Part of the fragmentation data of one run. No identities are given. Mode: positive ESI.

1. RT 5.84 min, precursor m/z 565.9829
248.0412 12
284.0169 12
285.0246 10
286.0167 12
321.0181 12
431.0894 11
432.0971 11
467.0672 11
468.0661 10
526.0246 10
527.0294 14
528.0198 17
563.0048 35
564.0008 100

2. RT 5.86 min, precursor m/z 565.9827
168.0124 6
175.1013 4
248.0389 4
250.0401 4
321.0208 5
432.0857 5
525.0313 4
526.0239 6
562.0001 6
563.0063 34
564.0004 100

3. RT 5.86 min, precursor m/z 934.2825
267.1567 33
394.3260 10
397.2919 100
398.2968 19
428.1024 16
488.0486 13
522.0261 48
524.0306 17
526.0209 17
558.0046 56
560.0060 75
562.0055 43
563.0052 17
563.9969 34

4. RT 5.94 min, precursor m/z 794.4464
249.1546 62
315.1745 60
341.2021 55
415.7246 70
417.2112 58
419.2341 66
421.2230 100
428.0953 62
511.3659 55
588.5132 73
612.2819 56
706.8242 64
767.5019 62
775.1688 64

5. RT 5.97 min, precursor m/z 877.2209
347.9913 13
430.0892 13
464.0758 13
466.0621 16
486.0570 26
522.0265 23
524.0312 28
558.0074 48
559.0130 23
560.0073 100
561.0103 16
562.0002 85
563.0071 16
563.9957 38

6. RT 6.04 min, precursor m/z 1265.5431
611.2509 5
613.2512 5
643.2811 100
644.2841 36
645.2790 100
646.2812 25
647.2811 9

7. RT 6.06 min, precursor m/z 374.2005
112.0152 30
149.0991 32
163.0676 44
186.1056 29
189.0878 36
219.1149 30
252.1366 100
261.1462 43
273.1659 49
274.1596 34
281.1623 49
290.1772 33
331.1302 32
372.3410 30

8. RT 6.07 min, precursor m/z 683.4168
159.1243 71
270.1473 75
319.1975 80
322.2808 74
408.2105 74
498.7300 93
520.7656 71
524.0591 84
527.2899 77
546.3389 100
607.7247 72
626.7567 77
641.2675 90
648.8066 77

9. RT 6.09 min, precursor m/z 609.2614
193.1766 17
324.0983 13
441.2850 15
443.3161 13
445.2956 21
453.3247 12
529.3471 100
530.3511 59
539.9236 12
588.2886 12
605.3677 17
606.3682 61
607.2468 19
607.3670 15

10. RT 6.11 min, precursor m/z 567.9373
153.0940 26
176.0996 17
181.0545 17
193.1212 18
319.2257 19
466.2804 18
493.9951 21
511.3362 100
512.3311 19
531.9746 28
533.9655 22
551.2690 21
565.2396 29
565.9554 62

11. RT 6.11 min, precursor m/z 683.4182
174.0323 100
223.0617 85
247.0882 79
301.1537 89
301.2159 75
319.2208 83
359.2275 85
372.2051 72
387.2538 85
393.1985 72
495.0072 75
551.7574 77
630.6435 79
655.2552 86

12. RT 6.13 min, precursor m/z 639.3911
183.1416 24
254.0255 39
265.1389 38
323.1925 29
358.2097 32
403.2440 25
483.1709 100
484.1705 31
531.3269 54
543.3221 28
545.3434 34
585.2615 33
611.2582 52
612.2601 65

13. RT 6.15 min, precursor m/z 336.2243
105.0693 49
108.0342 30
118.0128 34
145.0682 30
187.1498 36
200.1071 100
236.0642 33
255.1512 35
258.2912 35
259.1370 31
266.1486 30
271.0970 30
271.1331 29
303.0328 29

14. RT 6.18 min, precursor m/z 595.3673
131.0253 21
150.0997 20
171.0913 21
235.1261 21
267.1494 21
360.2246 22
429.2712 20
488.1064 19
495.8009 20
532.3626 52
575.3406 23
583.2427 19
592.3944 100
593.3915 26

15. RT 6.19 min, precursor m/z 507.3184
149.1356 88
199.1532 75
211.1711 81
213.0523 81
217.9932 75
265.1784 69
314.1047 91
372.9636 74
404.2953 78
421.1516 94
422.1447 74
471.3435 97
477.7319 100
505.3232 81

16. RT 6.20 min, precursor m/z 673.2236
394.1860 7
547.3245 16
548.3312 10
591.3108 32
592.3066 15
609.2435 49
610.2479 11
611.2357 23
612.2425 12
627.2526 10
629.2327 10
635.2004 6
670.3919 7
671.2399 100

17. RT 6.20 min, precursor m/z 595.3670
112.0509 70
119.0841 58
237.0770 69
313.1104 60
315.1317 76
328.0156 57
331.1700 76
344.1196 66
482.3057 74
490.5274 66
496.4875 66
514.3582 69
532.3685 77
593.4016 100

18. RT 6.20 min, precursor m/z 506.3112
142.0585 75
144.1131 75
169.0975 77
190.9809 78
246.1068 77
310.1064 75
318.6606 88
321.2487 75
381.1992 94
415.2899 72
421.2170 100
429.1041 80
448.3253 72
483.9419 75

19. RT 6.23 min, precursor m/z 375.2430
145.0801 12
164.0808 10
176.0760 14
178.0783 10
197.0438 11
218.0784 11
252.1322 11
264.1631 15
286.0475 12
295.1833 11
309.2451 14
325.1746 13
337.1736 12
375.2470 100

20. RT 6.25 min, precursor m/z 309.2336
110.1024 74
123.1198 72
158.0667 100
163.0982 100
168.0873 83
175.0687 88
208.1164 84
214.7611 84
248.2036 88
265.7979 100
267.0844 79
306.1833 83
306.7303 88
307.1453 78

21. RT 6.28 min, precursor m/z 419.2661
122.0861 62
195.0956 60
229.1973 62
249.1166 56
261.2002 55
293.1464 84
294.2160 56
317.1676 100
325.6983 76
331.1846 55
348.1819 61
360.0921 56
389.1246 61
413.7947 81

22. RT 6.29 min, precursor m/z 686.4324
161.1012 8
193.1610 8
385.1459 7
495.0784 8
511.3409 9
531.0348 9
549.3757 10
571.3604 100
591.3889 8
609.2816 8
631.3830 32
683.4363 15
684.4415 9
686.4395 13

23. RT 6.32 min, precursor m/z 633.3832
125.1008 13
173.1044 15
184.1019 14
285.0891 14
302.6690 16
325.1099 14
374.1447 13
495.3270 17
513.3572 100
514.3580 57
515.3622 24
520.3345 13
573.3851 22
600.0901 14

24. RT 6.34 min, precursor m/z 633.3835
513.3558 100
514.3571 38
515.3640 6
573.3740 10
574.3800 7

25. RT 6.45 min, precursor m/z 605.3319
273.1603 7
527.3381 6
529.3466 8
545.3235 100
546.3254 37
547.3276 14
548.3230 5

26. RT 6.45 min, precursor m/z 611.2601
147.1128 9
233.1191 8
264.1537 13
273.1608 38
303.1684 14
528.3299 6
529.3497 57
530.3535 30
547.3296 14
548.3273 12
607.3380 14
608.3453 17
609.2731 100
609.3602 10

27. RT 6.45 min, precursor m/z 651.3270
165.1277 13
264.1521 12
445.2243 12
529.3427 10
530.3486 8
545.3172 100
546.3143 34
547.3293 10
563.3260 26
564.3290 8
565.3317 8
591.3170 13
605.3353 21
649.4440 16

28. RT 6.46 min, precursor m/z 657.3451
151.1132 5
529.3499 65
530.3533 21
531.3580 4
589.3734 100
590.3734 54
591.3738 12
592.3439 5
592.3895 4
655.3529 4

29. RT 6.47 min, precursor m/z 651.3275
233.1555 12
303.1772 13
379.1760 15
397.1801 12
465.2543 14
545.3146 100
546.3229 40
547.3163 15
563.3208 25
591.3278 27
592.3192 15
605.3297 37
606.3373 22
649.4448 26

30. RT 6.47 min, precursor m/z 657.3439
127.1068 5
137.0972 6
152.1131 6
230.1384 6
303.1561 6
433.1252 6
509.1587 5
514.2048 5
529.3489 89
530.3522 22
589.3699 100
590.3761 38
591.3798 23
654.8278 5

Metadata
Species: Cyanobacteria
Acquired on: maXis
Preparation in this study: Cyanobacterial extracts fractionated in 96-well plates, analyzed by LC-ESI-qToF MS/MS on a maXis instrument.
Method: LC-ESI-qToF MS/MS, maXis
Project: Cyanobacteria
